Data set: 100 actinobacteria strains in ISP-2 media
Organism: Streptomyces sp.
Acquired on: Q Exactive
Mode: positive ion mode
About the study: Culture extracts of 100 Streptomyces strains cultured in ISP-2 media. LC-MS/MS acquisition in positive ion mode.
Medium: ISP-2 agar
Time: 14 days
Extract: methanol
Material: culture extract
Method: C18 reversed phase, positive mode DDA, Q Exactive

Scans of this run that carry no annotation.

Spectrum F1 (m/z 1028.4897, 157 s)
M/Z:
1028.4889 1010.4781 915.4055 898.3961 897.3945 879.3851 869.3995 769.3549 768.3519 761.3673 751.3445 750.3413 740.3581 639.3092 630.2726 621.2991 575.3033 557.2927 518.2819 511.2142 493.2038 454.1930 444.2086 426.1983 354.1781 325.1505 315.1661 301.1140 297.1556 268.1290 244.0927 211.1075 187.0712 186.1236 132.1018 129.1021
rel. int.:
999 109 40 56 319 38 44 65 425 56 44 235 47 47 45 104 220 33 113 149 83 219 88 87 35 238 85 62 95 152 250 42 163 332 29 342

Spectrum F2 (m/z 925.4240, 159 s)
M/Z:
713.3431 712.3387 695.3337 694.3305 685.3491 684.3461 641.3060 610.3201 540.2485 539.2459 522.2186 521.2332 496.2570 495.2568 482.2243 464.2129 430.2079 402.2147 371.1927 359.1714 354.1631 324.1455 315.1300 298.1033 288.1190 283.1396 258.1082 257.1604 240.0978 239.1501 225.1232 213.1233 212.1030 197.1285 186.0873 155.0815
rel. int.:
82 81 32 31 29 35 41 48 125 999 50 49 31 53 159 46 38 32 47 31 74 35 121 135 365 46 82 51 124 29 64 192 29 32 46 65

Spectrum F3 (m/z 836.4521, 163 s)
M/Z:
836.4507 819.4437 818.4412 723.3679 705.3565 628.3666 609.3059 608.3041 590.2942 552.2852 551.2820 534.2762 533.2716 530.2999 529.2980 511.2865 493.2763 454.2670 453.2823 436.2555 418.2458 401.2037 400.2197 398.2037 329.1461 325.1872 301.1503 244.1291 238.1191 229.1549 228.1707 226.1187 183.1492 181.0972 129.1022 117.1022
rel. int.:
999 30 124 30 25 26 22 135 25 48 279 19 123 17 139 41 18 12 21 39 11 10 13 12 10 20 41 12 11 36 119 25 15 14 288 13

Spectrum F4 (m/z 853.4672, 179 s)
M/Z:
853.4656 835.4634 626.3196 625.3207 607.3099 524.2729 462.2353 428.2216 427.2547 427.2184 409.2450 409.2078 399.2235 340.1865 330.2024 298.1761 280.1655 243.1343 230.1578 229.1548 213.1231 211.1440 209.0921 199.1076 185.0920 183.1490 181.0970 157.0972 129.1021
rel. int.:
97 26 21 83 47 22 32 29 202 325 82 43 45 113 39 102 100 35 47 999 23 46 40 49 51 47 34 54 41

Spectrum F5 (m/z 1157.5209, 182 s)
M/Z:
760.3620 648.2807 647.2784 630.2518 629.2682 612.2404 611.2563 608.3036 550.2253 515.2241 512.2533 511.2509 497.2141 494.2233 483.2561 466.2299 428.1926 410.1829 399.1696 398.1668 396.2241 381.1404 368.2292 364.1469 346.1358 341.1606 284.1395 284.1240 283.1400 266.1137 256.1442 228.1342 213.0871 169.0972 159.0916 125.0708
rel. int.:
74 122 999 180 84 43 37 24 59 59 31 282 47 73 57 39 105 41 29 245 142 50 52 36 30 110 230 49 94 34 122 36 29 32 25 38

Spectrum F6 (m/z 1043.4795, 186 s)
M/Z:
646.3193 608.3046 591.2770 534.2385 533.2352 515.2246 512.2543 511.2509 497.2148 494.2241 483.2559 466.2292 436.1822 428.1927 410.1828 399.1679 398.1669 396.2242 381.1404 380.1569 370.1721 368.2291 353.1450 343.1611 341.1607 284.1391 284.1238 283.1399 266.1133 256.1443 228.1345 213.0868 186.0871 169.0971 159.0915 125.0709
rel. int.:
103 31 36 112 999 112 44 467 55 100 108 74 75 151 38 37 454 170 76 34 34 46 31 31 147 433 105 151 57 187 44 38 29 48 30 73

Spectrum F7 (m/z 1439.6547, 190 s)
M/Z:
1439.6531 1352.6196 928.4553 907.4278 879.4305 784.6431 722.3965 697.3275 675.6341 633.1139 533.2358 515.2263 512.2098 483.9299 443.4862 440.2261 410.0358 405.3440 397.1855 339.9136 310.2564 310.2339 302.3107 284.1399 283.1407 279.0687 259.7114 245.8394 112.8827
rel. int.:
999 22 22 19 17 15 16 17 14 17 69 17 174 15 15 26 13 15 22 14 13 13 15 17 15 15 14 12 13

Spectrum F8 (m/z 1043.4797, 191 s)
M/Z:
1013.4919 751.0951 646.3190 534.2399 533.2352 515.2261 512.2517 511.2513 494.2244 483.2560 466.2296 436.1827 428.1921 414.1987 410.1819 399.1494 398.1668 396.2240 381.1401 380.1559 368.2296 341.1616 338.0681 284.1388 284.1238 283.1400 266.1128 256.1445 245.1127 228.1346 213.0873 186.0880 185.0918 169.0970 129.1023 125.0708
rel. int.:
38 32 82 70 999 149 40 340 104 118 61 81 118 43 68 31 388 183 96 30 75 129 30 507 108 94 56 173 63 52 50 33 42 42 31 45

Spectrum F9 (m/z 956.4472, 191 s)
M/Z:
591.2784 559.2872 512.2556 511.2509 494.2243 493.2413 483.2558 466.2294 447.2070 446.2033 428.1933 399.1685 398.1671 397.2258 396.2240 381.1407 380.1569 368.2283 353.1452 349.1509 343.1615 341.1605 285.1430 284.1393 284.1241 283.1404 266.1135 256.1443 244.1082 228.1343 213.1231 213.0872 200.1390 169.0974 141.1024 125.0709
rel. int.:
41 124 47 894 193 57 243 107 123 999 93 90 847 50 271 158 85 84 83 119 74 129 51 766 147 206 80 248 39 117 51 83 44 80 55 87

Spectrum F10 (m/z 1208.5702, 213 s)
M/Z:
1208.5686 1192.8048 1022.4911 968.5012 942.0460 908.4254 907.4265 894.1992 879.4308 875.0184 794.3436 568.1299 512.2097 440.2281 416.8812 397.1836 330.3249 301.3165 283.1409 276.3142 145.0617 129.1026 126.0562 103.1434
rel. int.:
999 19 49 19 18 15 35 15 32 14 41 15 122 22 13 17 16 13 27 12 12 16 12 13

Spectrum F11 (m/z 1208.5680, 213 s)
M/Z:
1208.5680 1140.7009 1022.4901 999.3637 968.4916 958.6345 929.5103 929.1993 908.4307 907.4198 890.4054 879.4308 794.3397 769.3165 767.8536 712.4269 697.3250 592.2354 512.2101 495.1837 470.4606 440.2236 363.6849 283.1401 213.1233 204.7633 191.7709 133.0660 131.9932 111.9226 111.8634 101.0923
rel. int.:
999 13 27 13 20 14 13 12 14 22 15 37 26 14 14 13 17 14 160 24 13 22 12 20 14 11 12 14 13 12 12 12

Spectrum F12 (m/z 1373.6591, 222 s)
M/Z:
1138.8761 979.9163 934.4122 916.4056 898.3943 863.3719 827.3545 821.3322 803.3214 730.3431 647.3019 629.2925 619.3099 605.2551 587.2447 567.2439 553.3349 551.2415 534.2195 516.2075 498.1978 488.2158 470.2031 441.2532 440.2505 419.1920 401.1830 350.1354 343.1971 326.1698 313.2563 229.1547 212.1028 195.0760 176.1120 167.0814
rel. int.:
33 42 123 74 33 48 53 88 56 36 85 55 44 107 39 34 68 37 336 144 50 36 48 42 431 83 44 57 59 46 38 999 468 57 32 78

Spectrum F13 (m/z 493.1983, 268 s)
M/Z:
493.1985 372.1566 371.1504 364.1404 343.1556 255.0999 251.1011 250.0975 243.1005 242.0924 238.0974 131.0730 131.0685 130.0652 123.0553
rel. int.:
129 29 110 40 37 22 29 290 37 134 25 33 51 999 63

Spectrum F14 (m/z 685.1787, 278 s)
M/Z:
654.1554 603.1446 578.1673 577.1672 505.1145 504.1133 503.1111 495.1312 494.1288 493.1266 465.1044 449.1087 435.1090 434.1071 433.1050 391.0649 390.0623 383.0790 350.0389 349.0562 349.0345 348.0514 346.0367 334.0469 333.0363 332.0320 331.0447 317.0411 316.0380 307.1481 306.1451 222.0036 221.0009 193.0607 150.0743 149.0710
rel. int.:
142 153 302 609 160 474 204 334 774 263 166 152 194 526 350 146 202 134 311 152 221 169 140 131 184 212 128 164 206 197 206 169 469 135 409 999

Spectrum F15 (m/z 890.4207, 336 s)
M/Z:
316.1836 315.1802 297.1695 287.1485 263.0760 245.0652 243.1231 171.1379 154.1306 153.1274 145.0495 135.1164 127.0390 125.0961 119.0338 101.0234
rel. int.:
55 764 137 28 27 35 38 56 55 999 90 40 183 47 25 62

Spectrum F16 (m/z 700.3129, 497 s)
M/Z:
700.3138 660.2905 659.2872
rel. int.:
180 237 999

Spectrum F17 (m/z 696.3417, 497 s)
M/Z:
638.3088 637.3054 582.2462 581.2429 526.1833 525.1799 469.1173 393.0862
rel. int.:
72 294 184 999 46 315 32 31

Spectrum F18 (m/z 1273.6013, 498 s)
M/Z:
638.3094 637.3053 582.2463 581.2429 526.1842 525.1799 393.0862
rel. int.:
50 328 93 999 25 317 31

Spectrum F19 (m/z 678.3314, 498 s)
M/Z:
638.3085 637.3051 582.2459 581.2427 526.1832 525.1799 469.1177 393.0861 337.0234
rel. int.:
39 198 164 999 51 368 34 45 24

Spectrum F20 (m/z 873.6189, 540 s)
M/Z:
496.3390 456.3163 455.3130 442.3011 441.2974 315.1567
rel. int.:
32 118 999 98 806 21

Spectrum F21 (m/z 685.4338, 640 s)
M/Z:
685.4318 633.0816 617.5126 574.4038 487.6504 458.8829 353.2737 309.7780 298.1978 294.1645 255.7628 252.8473 209.0784 201.8546 193.0827 163.0731 133.0571 123.0416
rel. int.:
999 61 86 74 56 63 59 59 61 60 63 62 87 53 93 60 56 173
